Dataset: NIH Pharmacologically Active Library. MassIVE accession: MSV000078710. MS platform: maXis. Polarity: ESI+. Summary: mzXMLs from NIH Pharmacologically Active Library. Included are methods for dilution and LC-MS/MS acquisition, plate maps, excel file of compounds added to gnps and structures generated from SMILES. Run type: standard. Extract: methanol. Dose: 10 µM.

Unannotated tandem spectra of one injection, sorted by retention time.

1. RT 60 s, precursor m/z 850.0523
Ion m/z  Intensity
133.9680  15
175.9871  16
204.0540  23
236.9673  16
245.9325  15
248.9254  18
320.9129  17
408.3738  15
423.1371  18
423.2435  15
429.7914  17
443.2180  22
471.9655  18
554.0104  15
598.9406  23
624.8554  15
655.9644  16
741.7993  17
793.4053  21
808.0045  100
809.0470  17
811.9738  16

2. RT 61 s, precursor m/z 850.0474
Ion m/z  Intensity
91.0222  36
142.0502  23
227.9251  24
253.1700  31
322.9308  22
329.7368  20
435.2801  22
501.0145  29
523.9650  18
543.9460  23
562.0406  22
565.9496  26
583.9504  19
585.0042  19
596.9062  23
649.8469  21
657.0103  20
675.9594  19
693.9927  18
807.9986  100
808.9902  42
847.5228  25

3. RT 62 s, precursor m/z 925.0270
Ion m/z  Intensity
321.9288  4
433.9414  4
565.9594  5
677.9748  12
789.9852  9
790.9808  4
922.0103  100
923.0111  42

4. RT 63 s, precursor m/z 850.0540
Ion m/z  Intensity
164.9215  25
236.9580  27
280.9736  26
287.9962  27
299.9288  23
330.2466  26
371.9673  22
388.9860  23
410.4760  28
519.7410  30
543.9638  22
625.0145  23
635.9539  23
655.9799  25
659.7474  30
675.9811  23
695.4142  31
726.7415  23
762.5684  26
807.9937  100
808.9860  23
809.0230  24

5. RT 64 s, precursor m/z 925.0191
Ion m/z  Intensity
321.9284  8
453.9555  5
545.9567  4
565.9619  5
677.9749  10
678.9697  3
789.9872  13
922.0088  100
923.0095  35

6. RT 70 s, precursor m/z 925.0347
Ion m/z  Intensity
229.9247  4
565.9590  7
657.9748  3
675.9878  3
677.9814  11
678.9739  5
789.9958  13
921.7577  3
922.0097  100
923.0130  41

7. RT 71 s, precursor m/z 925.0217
Ion m/z  Intensity
565.9589  5
677.9753  10
789.9898  13
922.0112  100
923.0157  43

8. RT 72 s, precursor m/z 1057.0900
Ion m/z  Intensity
136.0696  47
137.0658  39
322.8916  15
356.9221  15
602.7460  12
656.0057  7
676.8241  11
729.2067  16
737.8097  22
810.6644  11
852.5831  8
943.4196  10
943.6274  10
943.7742  11
943.9966  100
944.9649  13
945.0065  17
946.0073  13
947.0053  10
977.9580  10
996.5059  8
1040.9650  8

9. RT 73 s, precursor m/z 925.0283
Ion m/z  Intensity
433.9458  3
565.9630  4
566.9537  3
657.9639  3
658.9711  3
677.9774  12
678.9423  3
678.9911  4
789.9872  17
790.9876  4
922.0106  100
923.0169  45

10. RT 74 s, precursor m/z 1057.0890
Ion m/z  Intensity
114.1073  17
136.0742  39
342.9203  21
555.2808  14
785.1412  19
811.0724  18
843.5933  17
873.2916  22
904.9879  13
910.0123  19
910.5648  16
927.6891  14
928.5744  16
942.9061  18
943.9880  100
944.4958  11
945.0059  35
945.9705  17
948.1143  12
1011.9268  13
1016.9410  14
1021.9677  15

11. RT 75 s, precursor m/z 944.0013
Ion m/z  Intensity
136.0701  57
257.9551  72
331.2273  59
339.0170  68
398.9367  64
421.1820  62
428.9456  60
463.8498  100
480.9579  79
498.5047  76
508.0148  68
518.9288  74
565.9586  59
599.1837  76
661.5784  60
664.7767  55
676.0987  59
680.3022  57
763.7722  76
821.5917  66
880.9949  72
903.0062  64

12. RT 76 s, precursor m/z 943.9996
Ion m/z  Intensity
269.7252  15
362.3758  27
377.8904  19
389.9402  24
419.8385  15
442.4846  22
457.0720  19
480.4735  21
489.8770  24
503.0163  26
508.5084  18
516.5151  15
581.8356  14
600.1437  17
608.6871  15
614.0314  18
631.2092  19
632.6402  17
660.7288  17
746.6635  16
901.9940  17
943.9875  100

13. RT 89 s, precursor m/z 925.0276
Ion m/z  Intensity
175.9879  4
321.9252  5
339.9376  4
565.9677  6
657.9686  3
677.9750  13
789.9850  12
790.9985  4
922.0086  100
923.0177  52

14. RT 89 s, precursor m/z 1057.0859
Ion m/z  Intensity
106.9643  19
136.0735  25
137.0757  19
189.0586  15
321.9267  12
350.9462  19
430.8154  13
435.3633  15
531.2569  15
584.7636  10
718.7106  13
723.2639  11
810.9818  14
821.6440  16
876.8949  14
922.0237  13
939.6454  10
943.9949  100
944.9336  22
945.0084  20
945.9890  11
947.3607  11

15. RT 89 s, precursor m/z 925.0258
Ion m/z  Intensity
321.9303  3
453.9481  6
454.9336  3
565.9610  5
677.9730  16
678.9758  3
789.9850  8
790.9883  4
791.9973  3
922.0103  100
923.0145  34
925.0142  3

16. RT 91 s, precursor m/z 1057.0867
Ion m/z  Intensity
136.0721  65
137.0702  16
158.9623  15
172.0412  18
690.9241  18
698.1731  12
786.2908  17
789.9786  13
818.6974  17
848.7175  13
898.0085  11
902.0330  19
943.9904  100
944.9960  26
945.9883  15
947.0242  14
947.5020  12
952.5876  13
958.8328  13
1011.9020  16
1027.9769  13
1039.9319  14

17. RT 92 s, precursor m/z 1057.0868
Ion m/z  Intensity
136.0730  80
217.0896  22
253.8483  13
423.0881  14
507.2935  16
594.5456  25
598.5901  20
722.7608  20
742.6562  13
770.9846  15
790.0007  24
796.6829  13
828.3096  14
881.2263  22
942.7718  14
943.1874  15
943.9924  100
944.9990  44
945.6768  16
947.0483  21
995.9846  17
1011.9205  21

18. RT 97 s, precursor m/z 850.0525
Ion m/z  Intensity
98.9800  51
173.9863  36
220.9245  37
256.9718  33
339.9451  40
389.0137  33
420.0192  31
460.9956  45
503.9771  32
544.0447  32
592.9064  34
646.7507  37
655.1140  35
656.0211  39
660.7245  31
675.9769  62
686.7136  38
689.6323  41
793.9719  32
808.0045  100
808.9596  34
809.0223  56

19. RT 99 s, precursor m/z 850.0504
Ion m/z  Intensity
92.0409  16
166.0327  16
276.9679  11
321.8302  20
359.9537  15
391.9356  10
431.9438  14
451.9593  14
481.9801  13
543.9099  20
544.9409  12
563.9598  13
583.9551  10
655.2156  14
675.6956  15
675.9709  14
696.0128  16
808.0016  100
808.0805  17
808.9966  33
809.6161  10
810.0197  18

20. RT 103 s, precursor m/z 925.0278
Ion m/z  Intensity
453.9526  5
454.9391  6
565.9689  4
657.9750  3
677.9776  11
789.9849  11
922.0103  100
923.0099  34

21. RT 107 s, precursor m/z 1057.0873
Ion m/z  Intensity
59.8876  17
90.9748  22
92.1155  20
136.0726  63
137.0788  22
395.8781  15
470.8032  20
536.7577  14
643.7527  14
667.6595  17
697.1635  16
779.5854  17
794.6843  21
904.5690  18
934.5764  18
943.5359  22
943.9573  39
943.9956  100
944.9955  25
945.9733  19
1010.8762  13
1039.9572  17

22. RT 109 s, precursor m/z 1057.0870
Ion m/z  Intensity
114.0988  18
136.0733  100
411.8361  18
434.9189  14
453.9332  15
456.1197  19
529.1944  19
553.7294  16
583.8109  14
608.6532  13
648.1888  16
656.5817  13
663.0490  15
677.9843  13
684.7068  13
818.7082  17
866.5289  13
933.2135  15
943.9980  99
944.9860  21
1039.5267  19
1039.9631  14

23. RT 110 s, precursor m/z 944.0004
Ion m/z  Intensity
168.9744  88
179.9565  100
213.0732  71
218.9439  57
397.9874  69
483.9265  59
494.8678  67
500.8007  55
574.5950  35
599.2181  90
603.5425  75
618.5034  61
644.8184  53
667.7311  61
685.7018  31
698.7037  51
753.8712  57
790.0226  61
810.4884  69
880.1568  63
890.9718  80
902.1697  59

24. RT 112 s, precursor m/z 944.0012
Ion m/z  Intensity
51.9263  38
57.9066  100
453.9885  40
506.7825  72
521.8669  28
523.8284  45
548.0118  62
568.9034  81
623.7466  53
659.7324  91
665.7527  55
769.9680  34
782.8953  49
807.4997  45
902.9952  30
903.9943  87
922.0237  51
923.0151  51
935.9822  85
940.4509  40
941.1346  43

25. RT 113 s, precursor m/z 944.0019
Ion m/z  Intensity
134.9998  96
404.4938  95
434.3795  75
442.0204  84
445.8701  64
451.4940  58
454.8369  47
544.6343  69
548.3891  55
621.9285  80
634.7701  71
655.3125  49
655.7151  49
668.7705  71
683.8998  60
692.7035  49
715.9491  100
748.5471  67
774.7524  56
778.2853  65
840.8495  56
881.8878  55

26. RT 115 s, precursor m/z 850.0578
Ion m/z  Intensity
248.9254  20
268.9187  24
277.9724  24
299.9151  22
431.9479  23
462.8647  21
493.8367  29
507.7909  18
513.8456  21
563.9674  22
589.4896  20
611.7112  21
655.9857  24
675.7939  30
675.9853  18
676.9896  27
695.9918  26
790.9684  20
807.6691  19
808.0034  100
808.9989  36
809.9955  20

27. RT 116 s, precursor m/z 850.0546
Ion m/z  Intensity
166.0328  36
247.9249  35
288.0201  64
289.0038  37
319.9372  27
320.9170  28
403.9538  30
420.7987  36
431.9357  25
451.9427  28
543.9427  25
563.9772  27
583.7294  31
644.7177  30
652.7068  33
655.9626  30
675.9719  24
686.0046  24
702.7241  40
704.6617  30
807.9927  100
808.9847  27

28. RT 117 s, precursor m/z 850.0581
Ion m/z  Intensity
245.9421  16
279.9806  18
328.9497  16
348.9804  19
431.9565  23
455.9161  14
458.3544  15
488.8343  17
503.5932  20
523.9244  12
543.7804  17
552.4286  17
629.9958  14
632.7664  21
675.9643  16
700.7946  22
743.3890  11
808.0009  100
808.1111  22
809.0144  16
809.3054  14
810.0133  15

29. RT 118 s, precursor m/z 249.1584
Ion m/z  Intensity
136.0724  100
161.9954  32
179.9274  40

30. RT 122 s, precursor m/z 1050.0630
Ion m/z  Intensity
67.0895  8
106.8450  48
129.0588  100
131.0516  34
198.1022  33
559.9481  21
566.9306  30
701.3479  16
830.5913  18
851.0152  32
880.8073  21
894.7313  15
922.0303  27
943.9805  23
950.9421  21
992.5272  18
1005.9279  27
1013.9290  23
1029.9178  23

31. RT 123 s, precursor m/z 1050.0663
Ion m/z  Intensity
129.0531  100
291.1632  37
359.8536  23
462.8565  23
503.8433  25
531.0095  21
649.7458  35
723.6710  27
724.7369  10
756.3548  39
769.9684  17
850.5971  23
856.8894  36
872.6275  16
874.2686  31
915.4063  13
943.9395  23
959.9733  26
1005.9855  35
1006.3571  22
1012.9279  28
1030.8953  7

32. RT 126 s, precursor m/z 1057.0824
Ion m/z  Intensity
82.8717  32
90.0433  23
133.9268  22
136.0718  100
139.0443  27
232.0514  20
521.8766  23
568.7142  26
592.1076  25
722.0500  22
722.4298  19
791.7310  21
831.5328  18
835.6989  22
858.8312  18
910.6439  20
915.7743  26
922.0153  29
943.4573  18
943.9991  83
944.2461  26
944.9944  36

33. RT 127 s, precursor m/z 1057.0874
Ion m/z  Intensity
134.9652  34
136.0723  78
140.0671  28
147.9966  22
477.0428  41
546.0292  26
616.7482  26
624.4730  28
751.3604  26
752.7085  31
753.8884  27
789.9901  27
837.2759  28
881.9656  24
893.0653  22
897.9552  23
922.0063  24
943.9933  100
944.9167  21
944.9893  56
945.9981  24
1040.0093  24

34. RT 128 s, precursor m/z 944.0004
Ion m/z  Intensity
214.8870  23
385.4691  18
395.4781  25
423.4606  21
442.7740  15
446.8962  17
450.0067  23
481.4743  27
507.5982  23
529.4005  16
552.3206  15
573.7272  15
621.9633  23
628.4327  23
634.6448  19
718.6251  15
771.2607  19
860.8727  16
910.9070  21
920.8273  14
931.0322  17
943.9926  100

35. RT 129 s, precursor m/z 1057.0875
Ion m/z  Intensity
114.1009  18
136.0721  67
154.0819  19
546.2333  21
580.2625  15
590.1422  11
643.2376  15
670.7330  21
804.6008  12
814.6245  15
828.8536  11
843.6973  12
846.2023  11
885.2779  18
888.8228  11
922.0242  12
943.9877  100
944.0971  15
944.9720  34
945.0432  13
945.0547  22
955.5378  12

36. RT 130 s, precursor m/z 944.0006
Ion m/z  Intensity
132.9908  19
133.9726  18
208.9476  17
386.4700  20
401.1065  13
424.9732  19
447.0392  17
453.4796  23
522.1670  17
543.7336  21
583.0129  16
600.9149  16
615.2359  17
716.7748  24
797.3007  20
799.7979  20
804.9282  16
829.9942  16
841.5710  14
858.0078  15
916.6165  18
943.9998  100

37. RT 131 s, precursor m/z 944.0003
Ion m/z  Intensity
107.9692  17
180.1490  28
395.4824  19
396.9125  19
408.2897  17
432.8423  18
433.9236  17
451.9978  24
482.8074  17
565.9691  18
607.5004  15
672.7711  18
678.9803  19
701.7644  17
730.4222  19
735.6655  16
769.9519  20
782.6730  16
790.0850  16
836.8266  19
853.2927  20
943.9919  100

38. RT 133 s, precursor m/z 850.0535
Ion m/z  Intensity
173.9889  26
175.9855  57
234.9588  27
236.9674  32
302.9666  21
306.9357  26
431.9317  27
461.8251  20
471.9614  27
489.7411  24
515.3088  16
543.9626  30
565.9642  35
655.9745  23
659.8451  26
675.9445  23
675.9787  27
772.0960  34
807.9991  100
808.9761  23
809.0281  40
809.9678  20

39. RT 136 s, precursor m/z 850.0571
Ion m/z  Intensity
149.9397  25
165.8481  21
287.9927  22
339.9485  19
480.0244  27
546.6703  26
550.8058  27
559.8672  23
563.9530  21
583.3682  24
636.9580  25
655.9543  18
674.7385  25
675.4315  18
675.9820  25
676.9938  27
693.9452  19
695.6712  20
745.0494  16
807.9924  100
808.9986  38
810.0236  17

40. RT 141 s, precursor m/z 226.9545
Ion m/z  Intensity
114.0955  100
116.9697  42
126.9689  31
156.9785  34
158.0777  14

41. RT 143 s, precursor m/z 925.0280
Ion m/z  Intensity
321.9316  4
433.9314  3
565.9554  8
657.9826  4
677.9717  9
678.9775  4
789.9919  11
791.0017  3
922.0074  100
923.0078  27

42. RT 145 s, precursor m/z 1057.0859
Ion m/z  Intensity
57.9156  24
114.1030  20
136.0721  57
136.0958  26
203.0602  20
211.0270  17
274.1628  21
313.1595  20
442.0831  15
453.9417  17
568.1866  15
607.7696  16
616.1396  16
759.7681  20
809.7407  18
887.3219  20
892.3149  16
943.9991  100
944.9820  17
945.9885  15
946.0497  14
949.4688  17

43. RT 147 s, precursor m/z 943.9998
Ion m/z  Intensity
107.9670  22
148.9884  30
175.0326  30
192.9839  25
395.4865  25
428.9376  16
475.9865  28
498.5006  25
499.0162  33
507.5110  20
571.2697  19
601.9642  27
748.3510  17
757.3506  18
769.9843  15
794.0051  16
892.5647  19
901.9425  16
922.0355  21
928.2526  22
937.1818  16
943.9971  100

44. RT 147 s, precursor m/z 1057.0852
Ion m/z  Intensity
136.0738  76
137.0740  52
339.8789  19
492.9614  16
596.6728  12
801.5718  13
833.2657  16
874.3444  15
942.3925  12
943.9863  100
944.0630  26
944.1591  20
944.9725  16
945.9559  15
946.0191  16
948.9905  11
949.5669  15
995.9213  13
1013.8647  16
1022.9410  20
1038.9299  16
1053.7697  12

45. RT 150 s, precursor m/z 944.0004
Ion m/z  Intensity
132.9863  23
171.9864  22
228.1086  26
241.0105  21
292.0469  27
350.9725  16
408.8047  19
442.4980  19
445.0346  25
498.4967  24
507.4731  21
538.5948  18
545.1087  25
545.9362  13
658.1183  14
719.4155  17
749.6591  17
825.8145  21
902.0092  22
921.9398  28
940.8972  18
944.0031  100

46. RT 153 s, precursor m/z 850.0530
Ion m/z  Intensity
108.0291  18
221.9463  17
235.0075  13
273.9916  12
319.9478  21
359.9479  14
377.7941  15
431.7826  17
439.1922  16
451.9468  26
511.7591  13
523.9445  19
542.7874  12
583.9601  14
600.7932  19
626.8373  17
637.2197  21
678.5806  13
788.0104  25
808.0046  100
808.9918  13
810.0242  13

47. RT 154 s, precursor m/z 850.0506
Ion m/z  Intensity
216.0029  16
245.9356  12
269.9641  14
299.9255  19
317.9430  16
379.0252  12
460.9997  14
470.9456  16
472.9605  12
489.7541  18
497.8077  11
573.8177  16
652.9201  13
675.9971  20
733.0759  26
752.2000  13
756.8634  14
796.9299  12
807.9927  100
809.0128  21
810.0187  12
811.0326  12

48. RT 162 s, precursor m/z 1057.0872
Ion m/z  Intensity
114.1031  14
136.0723  96
137.0809  14
234.8703  13
320.9597  13
339.9415  12
418.9553  17
520.9127  12
588.4707  13
700.7416  14
790.0007  12
805.3521  15
811.2256  15
816.7678  20
828.7622  15
843.6628  12
886.2437  14
943.9898  100
944.1045  14
944.1962  14
944.9829  50
945.9802  21

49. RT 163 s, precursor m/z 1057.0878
Ion m/z  Intensity
133.9865  13
135.0044  16
136.0720  74
246.1074  17
438.8794  14
454.9983  16
491.9986  16
517.3347  18
535.4764  18
602.6776  14
624.7361  15
713.8738  15
739.3782  16
862.5262  14
883.7863  13
940.7621  15
943.9897  100
944.1243  12
944.9854  20
945.9855  15
972.5132  13
1021.8886  12

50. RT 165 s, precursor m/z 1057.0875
Ion m/z  Intensity
66.9608  23
80.1048  25
107.9630  18
115.8596  13
136.0724  71
137.0868  18
145.0861  16
410.6820  22
446.8460  15
550.7785  13
695.6406  21
699.0043  14
745.7568  15
822.2949  14
869.4262  29
943.9841  100
944.5942  14
944.9828  49
945.0325  20
945.9753  14
946.7425  14
980.0012  13

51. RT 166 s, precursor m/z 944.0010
Ion m/z  Intensity
169.2178  16
273.0471  23
323.0957  15
331.8548  21
348.1481  25
432.4821  26
441.2805  19
442.4812  23
451.4902  31
488.6803  19
498.5011  30
570.7804  19
573.5989  19
601.5108  15
619.4249  18
620.7234  19
640.6965  19
677.9871  18
689.7162  16
901.9943  18
902.0569  16
943.9946  100

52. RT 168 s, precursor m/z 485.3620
Ion m/z  Intensity
96.0848  44
102.0911  52
103.0931  73
163.0254  46
163.9416  40
166.0636  50
184.0540  40
184.1647  100
198.8984  29
202.1048  42
242.2323  43
261.9151  35
290.2739  44
302.1968  47
309.2132  40
345.2462  48
368.1083  41
373.2045  35
385.2822  31
392.8188  42
402.1955  34
485.3637  74

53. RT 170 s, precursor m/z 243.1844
Ion m/z  Intensity
81.0320  4
83.9988  4
89.1126  4
95.0808  4
95.1041  4
101.0242  4
102.0909  100
102.9820  4
103.0933  11
109.1034  4
121.1031  5
123.0945  4
123.1171  33
128.1066  10
129.1180  5
138.1258  5
145.0453  4
156.1468  4
184.1675  4
188.9438  4
202.1113  4

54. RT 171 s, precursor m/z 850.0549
Ion m/z  Intensity
175.9873  26
193.9918  23
256.9592  21
302.9043  29
339.9469  26
340.9515  22
368.9873  25
411.9384  20
431.7249  19
501.0060  19
543.9661  29
608.7961  26
664.0339  19
674.8273  18
675.9673  23
690.0456  23
738.9351  19
772.2234  25
792.1562  24
807.8962  27
808.0067  100
812.7686  23

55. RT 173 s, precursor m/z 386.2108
Ion m/z  Intensity
144.1004  60
145.1053  24
167.0423  21
182.0615  22
182.0915  20
183.0690  33
198.0602  27
198.0910  31
201.0997  35
209.1032  20
214.1129  20
215.1159  100
216.1183  43
226.0874  66
227.0902  38
227.1162  34
229.1382  37
241.1339  30
245.1439  21
265.1657  21
270.1443  21
327.2230  20

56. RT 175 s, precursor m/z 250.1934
Ion m/z  Intensity
50.0208  15
95.0866  37
101.0201  25
102.0903  30
116.1052  100
123.1174  50
124.1190  20
127.8362  38
128.0703  34
137.0775  35
141.0557  35
141.1078  34
145.0597  40
156.0797  66
157.0916  48
158.0878  39
197.9117  10
208.9276  32
234.9388  38
246.1356  36

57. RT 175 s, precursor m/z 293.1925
Ion m/z  Intensity
65.0768  4
65.9920  4
115.9517  3
115.9924  3
117.0581  3
118.0637  3
129.0677  6
130.0662  6
137.1218  4
142.0634  8
143.0740  9
143.0936  3
146.0322  3
156.0801  78
157.0882  100
157.1407  3
158.0932  19
193.1334  3
201.1401  4
251.0858  26

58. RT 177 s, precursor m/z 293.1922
Ion m/z  Intensity
61.0671  21
101.0222  19
102.0903  81
110.0911  16
115.0491  17
121.0889  23
123.1162  92
126.0557  21
126.1250  16
136.9820  23
145.0498  88
154.0894  20
157.0912  18
180.9165  18
184.1730  22
185.1683  18
201.8257  18
202.1079  100
203.0992  17
210.8827  16
276.9053  18
284.1863  16

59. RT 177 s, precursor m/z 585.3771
Ion m/z  Intensity
102.0911  100
103.0952  29
123.1182  40
128.0996  28
145.0502  33
183.0699  30
202.1103  86
207.1507  40
228.1267  39
257.0326  30
284.1992  27
302.1969  40
304.9376  32
323.9907  27
338.1972  28
342.1102  26
385.2663  33
386.2748  29
386.3139  40
437.0512  26
452.9970  35
585.3746  75

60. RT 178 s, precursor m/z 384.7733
Ion m/z  Intensity
102.0916  100
123.1129  38
128.1065  20
140.9518  18
145.0621  24
155.9952  29
166.1586  29
183.9705  16
184.1676  30
193.1389  20
202.1053  39
210.0872  43
238.0779  20
251.1255  19
270.0135  17
283.0830  21
284.1925  27
285.1967  16
302.1877  18
325.2243  20
367.2537  17
383.1768  33

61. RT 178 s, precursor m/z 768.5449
Ion m/z  Intensity
79.8948  48
81.0177  49
102.0911  41
152.1905  53
248.0566  25
269.0136  32
272.9715  30
284.1870  31
302.1853  35
324.2236  36
369.2627  32
385.2541  40
385.2837  57
413.2635  31
467.3430  28
499.0879  30
552.6111  41
576.7063  29
689.6379  27
702.0914  37
725.4606  27
768.5358  100

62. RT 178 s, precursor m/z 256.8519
Ion m/z  Intensity
57.9111  8
66.0534  10
70.0194  8
95.0536  7
95.0861  29
96.0887  9
99.0454  9
102.0927  100
123.1184  55
124.1220  9
143.0911  7
145.0501  59
162.0790  8
180.9218  11
182.0963  10
184.0945  9
202.1053  25
203.1131  16
204.1309  11
228.1295  9
229.1347  7
234.9496  9

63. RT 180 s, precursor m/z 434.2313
Ion m/z  Intensity
142.0680  13
160.0762  30
169.0634  17
198.0889  18
210.0884  33
211.0934  18
212.1053  15
214.1117  16
216.1039  18
225.0792  31
226.0803  16
227.0761  15
229.1294  17
239.1159  55
240.1009  40
241.1303  61
242.1378  24
257.1284  100
258.1325  18
268.1026  18
284.0831  19
357.1985  14
